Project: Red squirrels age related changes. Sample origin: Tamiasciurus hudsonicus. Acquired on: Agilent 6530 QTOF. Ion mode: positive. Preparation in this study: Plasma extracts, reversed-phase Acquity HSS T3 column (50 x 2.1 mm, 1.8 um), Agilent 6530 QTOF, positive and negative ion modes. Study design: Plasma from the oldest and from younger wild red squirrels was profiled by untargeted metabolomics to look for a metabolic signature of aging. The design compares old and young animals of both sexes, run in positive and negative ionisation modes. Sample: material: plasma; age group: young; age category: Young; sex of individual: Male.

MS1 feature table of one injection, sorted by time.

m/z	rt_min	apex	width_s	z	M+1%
371.209	20.03	3.9e3	4	-	-
612.289	20.03	3.9e3	6	1	41
311.129	20.03	3.4e3	5	-	-
624.312	20.03	2.9e3	6	1	45
519.308	20.03	2.6e3	6	1	47
581.287	20.03	2.5e3	5	-	-
598.321	20.03	2.4e3	5	1	42
257.112	20.03	2.1e3	8	-	-
606.333	20.03	8.4e3	5	1	40
445.332	20.03	5.5e3	4	1	39
463.342	20.03	4.9e3	6	-	-
961.697	20.03	4.5e3	3	1	70
526.410	20.03	3.5e3	5	1	38
512.398	20.03	3.1e3	4	1	42
561.295	20.03	2.5e3	5	1	34
622.305	20.04	4.7e3	5	1	48
597.332	20.04	2.8e3	5	-	-
249.177	20.04	2.5e3	4	-	-
263.196	20.06	2.2e3	8	-	-
285.149	20.07	2.5e3	5	-	-
347.256	20.08	8.1e3	5	1	24
285.152	20.08	3.0e3	4	-	-
127.979	20.08	2.1e3	5	-	-
239.166	20.12	2.4e3	5	-	-
319.225	20.13	3.4e3	9	-	-
267.191	20.13	2.5e3	6	-	-
522.286	20.13	5.4e3	9	-	-
261.150	20.13	3.0e3	8	-	-
335.221	20.15	8.5e3	6	1	22
235.167	20.15	2.4e3	3	-	-
464.284	20.16	9.3e3	11	1	38
538.251	20.17	2.9e3	10	1	38
235.170	20.18	2.5e3	11	1	19
432.333	20.19	1.2e4	5	1	28
281.174	20.21	1.2e4	5	1	16
923.011	20.21	2.4e3	22	-	-
221.154	20.22	4.0e3	6	-	-
365.137	20.22	3.3e3	5	1	31
140.962	20.22	2.8e3	15	-	-
129.053	20.22	2.4e3	6	-	-
249.185	20.23	1.3e4	5	1	19
140.993	20.23	3.9e3	38	-	-
271.169	20.23	3.0e3	5	-	-
142.968	20.23	5.1e3	56	-	-
357.279	20.23	2.6e3	2	-	-
301.143	20.24	5.7e3	5	1	19
263.164	20.25	1.0e4	5	-	-
241.182	20.25	3.4e3	5	-	-
301.212	20.26	2.4e3	8	-	-
233.190	20.27	4.5e3	5	-	-
289.253	20.28	1.3e4	4	1	23
271.241	20.28	4.2e3	4	1	29
267.193	20.28	2.7e3	6	-	-
310.235	20.30	2.7e3	5	-	-
223.135	20.31	3.6e3	3	-	-
143.961	20.33	1.1e4	141	-	-
635.380	20.34	2.7e3	6	1	49
347.256	20.35	7.9e3	5	1	26
415.283	20.35	4.0e3	5	1	31
357.277	20.35	3.8e3	5	1	31
577.374	20.35	2.5e3	4	1	41
455.303	20.36	3.3e3	6	-	-
287.163	20.37	5.6e3	5	1	16
221.154	20.38	5.2e3	5	1	22
478.294	20.39	4.6e3	3	-	-
315.253	20.39	4.2e3	5	1	28
456.310	20.39	3.0e3	7	1	34
279.231	20.40	4.9e3	5	1	29
297.242	20.40	4.4e3	5	-	-
391.247	20.40	2.1e3	5	-	-
409.220	20.42	1.4e4	5	1	22
404.265	20.42	3.4e3	5	1	27
369.227	20.42	2.9e3	6	-	-
244.227	20.43	2.5e3	5	-	-
266.208	20.44	2.3e3	5	-	-
291.196	20.45	2.5e3	7	-	-
291.193	20.46	2.4e3	5	-	-
343.225	20.47	6.4e3	4	1	20
239.666	20.47	5.1e3	6	2	40
243.136	20.47	2.6e3	5	1	23
478.321	20.48	8.5e3	5	1	41
413.269	20.48	4.8e3	5	1	23
503.335	20.49	4.2e3	5	1	28
553.148	20.51	3.0e3	4	1	37
205.195	20.53	6.3e3	5	1	21
222.183	20.53	4.1e3	5	-	-
636.317	20.53	3.8e3	5	1	41
614.333	20.53	2.6e3	6	1	44
416.266	20.54	3.4e3	5	-	-
345.169	20.54	2.6e3	4	1	30
500.304	20.56	2.7e3	11	-	-
186.983	20.57	4.3e3	152	-	-
277.208	20.59	2.1e3	4	-	-
468.276	20.62	2.7e3	5	-	-
163.076	20.63	3.9e3	7	-	-
337.236	20.63	2.9e3	7	1	30
318.239	20.63	2.8e3	8	-	-
319.228	20.68	5.3e3	6	1	23
359.221	20.68	5.2e3	5	1	28
339.247	20.68	2.7e3	5	-	-
347.255	20.69	3.6e3	10	1	30
355.226	20.70	4.8e3	4	-	-
357.278	20.71	6.2e3	5	1	26
317.212	20.71	4.1e3	6	-	-
415.282	20.71	3.5e3	5	-	-
300.290	20.72	9.2e3	5	-	-
289.156	20.73	7.0e3	4	-	-
267.178	20.73	3.0e3	5	-	-
282.278	20.73	2.3e3	5	-	-
143.032	20.73	2.5e3	29	-	-
345.239	20.78	2.3e3	7	-	-
265.181	20.79	5.5e3	4	-	-
454.293	20.79	4.7e3	4	1	30
324.217	20.79	2.3e3	4	-	-
127.029	20.79	2.1e3	7	-	-
57.071	20.80	4.3e3	8	-	-
397.221	20.80	3.9e3	6	1	23
247.169	20.80	2.9e3	5	1	17
565.315	20.80	2.2e3	4	-	-
149.023	20.81	1.1e4	5	1	12
579.294	20.81	5.4e3	3	1	36
299.202	20.81	2.6e3	5	-	-
249.182	20.82	3.2e3	6	-	-
287.233	20.83	6.4e3	4	1	23
142.968	20.83	4.1e3	9	-	-
567.305	20.83	4.6e3	4	1	38
145.955	20.84	4.7e3	151	-	-
273.186	20.84	2.2e3	4	-	-
269.192	20.85	2.8e3	2	-	-
312.230	20.86	7.4e3	5	-	-
155.046	20.86	5.7e3	5	-	-
98.984	20.86	4.7e3	4	-	-
351.124	20.86	4.7e3	5	1	20
74.097	20.86	2.9e3	5	-	-
533.340	20.86	2.4e3	4	-	-
340.260	20.87	3.4e3	6	-	-
923.013	20.87	2.4e3	30	-	-
601.295	20.88	6.9e3	3	-	-
313.145	20.88	1.1e4	4	1	22
271.242	20.88	4.8e3	5	1	26
339.251	20.88	4.7e3	5	-	-
91.055	20.89	3.0e3	5	-	-
116.986	20.92	5.6e3	155	-	-
291.228	20.93	3.7e3	6	-	-
935.269	20.95	6.0e3	8	-	-
269.224	20.96	2.5e3	3	-	-
579.293	20.97	1.3e4	3	1	37
324.218	20.97	2.4e3	4	-	-
447.312	20.98	7.7e3	4	1	34
469.294	20.98	4.3e3	6	1	30
448.309	20.98	2.3e3	4	1	31
330.338	20.98	4.9e3	4	1	21
142.967	20.99	3.5e3	4	-	-
454.293	20.99	3.0e3	5	1	31
315.196	21.03	6.7e3	4	1	25
337.179	21.03	5.6e3	4	1	24
337.229	21.03	3.0e3	3	-	-
435.241	21.03	2.4e3	4	1	43
140.994	21.03	4.2e3	49	-	-
140.962	21.03	2.4e3	23	-	-
515.370	21.07	7.3e3	4	1	34
703.275	21.08	4.8e3	4	1	49
235.169	21.08	2.5e3	5	1	28
501.319	21.08	6.4e3	6	1	35
385.224	21.08	2.7e3	5	-	-
345.240	21.09	3.7e3	6	-	-
305.246	21.09	2.3e3	4	-	-
239.164	21.10	1.3e4	4	1	17
184.987	21.10	1.0e4	337	-	-
378.241	21.10	8.2e3	4	1	28
333.186	21.10	3.4e3	3	-	-
347.254	21.10	3.1e3	4	-	-
337.235	21.10	2.8e3	5	-	-
99.970	21.11	4.2e3	150	-	-
381.264	21.11	2.8e3	5	1	36
311.199	21.11	2.3e3	3	-	-
403.246	21.12	1.1e4	3	1	26
302.307	21.13	8.1e3	3	1	24
976.925	21.13	2.5e3	6	-	-
975.267	21.14	4.4e3	7	-	-
975.493	21.14	3.5e3	6	-	-
975.706	21.16	2.3e3	3	-	-
874.040	21.17	7.2e3	5	-	-
873.846	21.18	1.2e4	4	-	-
873.944	21.18	9.5e3	4	-	-
874.237	21.18	3.6e3	5	-	-
973.481	21.19	4.2e3	5	-	-
975.590	21.21	2.6e3	5	-	-
976.937	21.21	2.6e3	4	-	-
977.158	21.22	2.6e3	4	-	-
975.160	21.23	4.0e3	9	-	-
977.044	21.23	2.4e3	10	-	-
333.204	21.24	5.5e3	4	1	26
433.332	21.24	2.9e3	4	1	35
271.227	21.24	2.2e3	3	-	-
455.313	21.25	6.7e3	4	1	30
253.216	21.25	4.1e3	5	-	-
403.246	21.26	2.9e3	4	-	-
476.279	21.27	1.1e4	4	1	32
378.259	21.27	7.3e3	4	1	29
540.367	21.28	1.1e4	5	1	34
454.298	21.28	3.2e3	5	-	-
482.310	21.28	2.4e3	8	1	40
265.178	21.28	8.7e3	4	-	-
562.350	21.28	8.0e3	5	1	28
317.212	21.28	4.5e3	7	-	-
183.173	21.28	3.1e3	5	-	-
243.195	21.28	2.5e3	4	-	-
317.215	21.29	4.5e3	5	-	-
320.257	21.29	2.5e3	6	-	-
673.465	21.29	2.3e3	3	1	40
309.205	21.30	8.1e3	4	1	24
269.211	21.30	5.1e3	5	-	-
281.248	21.30	4.2e3	4	-	-
271.235	21.30	2.2e3	4	-	-
855.437	21.30	2.1e3	4	1	56
289.252	21.31	4.0e3	4	1	24
347.256	21.32	1.3e4	4	1	22
307.262	21.32	2.2e3	2	-	-
371.328	21.33	1.2e4	4	1	28
402.358	21.33	5.5e3	4	1	24
393.308	21.34	6.3e3	4	1	21
172.976	21.35	4.6e3	37	-	-
437.295	21.35	2.8e3	4	1	46
408.311	21.35	2.4e3	4	-	-
293.209	21.36	1.1e4	11	1	14
353.233	21.36	4.5e3	4	-	-
427.284	21.38	7.6e3	4	1	35
158.998	21.38	7.4e3	37	-	-
347.240	21.38	2.1e3	5	-	-
479.263	21.39	3.3e3	4	-	-
429.274	21.39	2.6e3	5	-	-
110.009	21.40	4.0e3	45	-	-
468.310	21.41	9.5e3	4	1	34
400.341	21.41	9.5e3	4	1	31
128.987	21.41	4.3e3	37	-	-
514.291	21.41	2.9e3	4	-	-
490.292	21.42	6.0e3	4	1	31
492.309	21.42	4.5e3	4	1	32
337.237	21.42	2.6e3	18	-	-
436.287	21.42	2.3e3	4	1	45
182.984	21.43	6.2e3	36	-	-
126.980	21.43	5.8e3	4	-	-
763.341	21.43	4.3e3	4	1	55
315.230	21.44	2.8e3	4	-	-
255.232	21.46	8.6e3	4	1	18
370.296	21.47	9.2e3	4	-	-
247.227	21.47	5.6e3	4	1	19
297.241	21.47	3.0e3	6	-	-
335.222	21.47	2.5e3	5	-	-
452.314	21.48	3.1e3	4	-	-
143.032	21.48	2.3e3	15	-	-
474.294	21.48	2.3e3	4	-	-
113.964	21.48	2.5e3	38	-	-
96.963	21.48	2.3e3	33	-	-
421.236	21.51	8.9e3	5	1	24
225.184	21.51	2.8e3	4	-	-
249.183	21.51	2.5e3	9	-	-
373.242	21.51	2.4e3	5	-	-
382.444	21.51	2.2e3	4	1	28
399.253	21.52	4.6e3	3	-	-
289.181	21.52	2.2e3	5	-	-
97.969	21.53	3.8e3	46	-	-
295.219	21.53	1.1e4	7	1	26
405.298	21.54	8.0e3	2	1	24
777.404	21.56	7.9e3	7	1	41
299.201	21.56	5.2e3	4	-	-
778.405	21.56	3.7e3	4	1	37
142.980	21.56	2.7e3	6	-	-
293.210	21.57	1.1e4	4	1	19
561.379	21.57	5.6e3	7	1	37
253.215	21.57	3.2e3	7	1	22
325.238	21.57	2.7e3	3	-	-
280.232	21.58	3.0e3	5	-	-
291.244	21.58	2.9e3	3	-	-
426.357	21.58	5.4e3	4	-	-
349.236	21.58	5.3e3	6	-	-
335.226	21.58	2.8e3	8	-	-
279.232	21.59	1.3e4	4	-	-
455.312	21.59	5.2e3	3	1	32
320.233	21.59	4.0e3	6	-	-
129.980	21.59	2.6e3	47	-	-
433.329	21.59	2.4e3	3	-	-
158.012	21.59	2.2e3	33	-	-
443.263	21.60	4.8e3	8	1	29
300.290	21.60	4.3e3	3	-	-
282.280	21.61	8.3e3	3	-	-
317.210	21.61	7.3e3	9	1	21
331.226	21.61	3.5e3	4	-	-
395.276	21.61	2.6e3	6	-	-
351.251	21.62	8.3e3	4	-	-
287.237	21.63	1.1e4	4	1	22
579.423	21.63	3.5e3	3	1	32
263.199	21.63	2.9e3	13	-	-
253.632	21.64	1.1e4	4	2	26
368.352	21.64	3.2e3	3	-	-
343.224	21.65	1.1e4	4	1	19
440.313	21.65	4.5e3	3	-	-
344.227	21.65	2.8e3	5	-	-
304.238	21.65	2.4e3	4	-	-
462.296	21.65	2.3e3	3	-	-
357.261	21.66	1.0e4	4	-	-
167.013	21.67	5.7e3	46	-	-
341.209	21.68	9.6e3	6	1	27
271.240	21.68	5.8e3	4	1	29
289.250	21.68	6.6e3	4	-	-
359.253	21.68	3.6e3	4	1	31
454.297	21.69	5.0e3	4	-	-
285.222	21.69	4.0e3	7	-	-
358.366	21.69	2.3e3	4	-	-
325.215	21.70	1.2e4	4	1	22
455.284	21.70	5.7e3	6	1	34
282.278	21.70	5.1e3	3	-	-
255.231	21.70	3.9e3	5	-	-
351.244	21.70	2.8e3	3	-	-
277.216	21.71	7.3e3	4	1	25
279.144	21.71	6.3e3	4	-	-
237.187	21.71	3.4e3	4	-	-
287.625	21.71	2.8e3	4	-	-
569.234	21.71	2.2e3	4	1	36
598.266	21.71	2.1e3	4	1	40
602.278	21.71	2.1e3	4	1	62
401.288	21.72	9.8e3	3	1	29
351.186	21.72	4.9e3	4	-	-
313.236	21.72	4.6e3	3	-	-
547.259	21.72	2.7e3	4	-	-
293.210	21.73	7.4e3	4	1	20
309.235	21.73	2.4e3	5	-	-
126.982	21.73	6.3e3	40	-	-
373.238	21.73	2.3e3	7	-	-
371.294	21.75	1.1e4	4	-	-
476.279	21.75	9.2e3	3	1	30
239.165	21.75	9.1e3	3	1	15
389.305	21.75	8.0e3	3	-	-
261.148	21.75	5.2e3	3	-	-
835.605	21.75	2.9e3	3	-	-
372.304	21.76	4.5e3	5	-	-
341.213	21.76	2.2e3	4	-	-
445.312	21.77	1.1e4	4	1	27
516.306	21.77	7.0e3	8	-	-
440.357	21.77	2.4e3	3	-	-
266.639	21.78	3.4e3	6	-	-
142.981	21.78	3.2e3	12	-	-
143.031	21.78	2.4e3	32	-	-
249.180	21.78	2.1e3	8	-	-
287.223	21.78	1.2e4	4	1	21
304.247	21.78	9.5e3	4	-	-
332.280	21.78	3.9e3	3	-	-
318.263	21.78	2.6e3	3	-	-
405.298	21.79	5.6e3	3	1	34
320.240	21.79	3.5e3	6	-	-
315.230	21.79	3.3e3	5	-	-
595.414	21.79	3.0e3	3	-	-
236.641	21.80	2.3e3	4	-	-
490.251	21.80	2.2e3	3	-	-
489.340	21.81	8.5e3	3	1	37
410.327	21.81	5.6e3	4	-	-
484.382	21.81	3.4e3	3	-	-
286.274	21.81	2.9e3	3	-	-
255.231	21.81	2.2e3	4	-	-
293.218	21.82	3.7e3	6	-	-
477.264	21.82	2.2e3	3	-	-
303.232	21.83	1.0e4	3	-	-
402.240	21.83	7.8e3	4	1	34
369.384	21.83	6.9e3	4	1	28
281.246	21.83	4.9e3	11	-	-
209.607	21.83	2.7e3	4	-	-
345.238	21.83	2.5e3	7	-	-
903.380	21.83	2.2e3	3	-	-
253.216	21.83	2.1e3	13	-	-
430.388	21.83	6.5e3	3	-	-
239.135	21.83	6.2e3	3	-	-
327.152	21.83	5.8e3	4	-	-
581.439	21.83	4.3e3	3	-	-
298.134	21.83	3.8e3	4	-	-
559.457	21.83	3.4e3	3	-	-
285.139	21.83	3.4e3	3	-	-
290.639	21.83	2.6e3	3	-	-
140.584	21.83	2.5e3	3	-	-
439.308	21.83	2.4e3	3	-	-
387.252	21.83	2.3e3	3	-	-
564.305	21.84	9.1e3	4	-	-
533.367	21.84	6.6e3	3	-	-
506.324	21.84	6.1e3	4	1	33
394.209	21.84	4.8e3	3	-	-
347.229	21.84	4.4e3	3	-	-
296.132	21.84	4.3e3	4	-	-
337.164	21.84	4.3e3	3	-	-
528.308	21.84	3.9e3	2	1	54
598.265	21.85	7.9e3	4	1	33
512.338	21.85	3.5e3	4	1	53
528.405	21.85	2.7e3	3	-	-
703.145	21.85	2.3e3	7	-	-
365.221	21.85	2.2e3	3	-	-
608.291	21.86	4.9e3	4	1	34
385.375	21.86	4.2e3	4	1	31
897.571	21.86	2.6e3	3	-	-
468.267	21.86	2.6e3	3	-	-
592.249	21.86	2.6e3	4	1	40
286.626	21.87	1.1e4	4	2	29
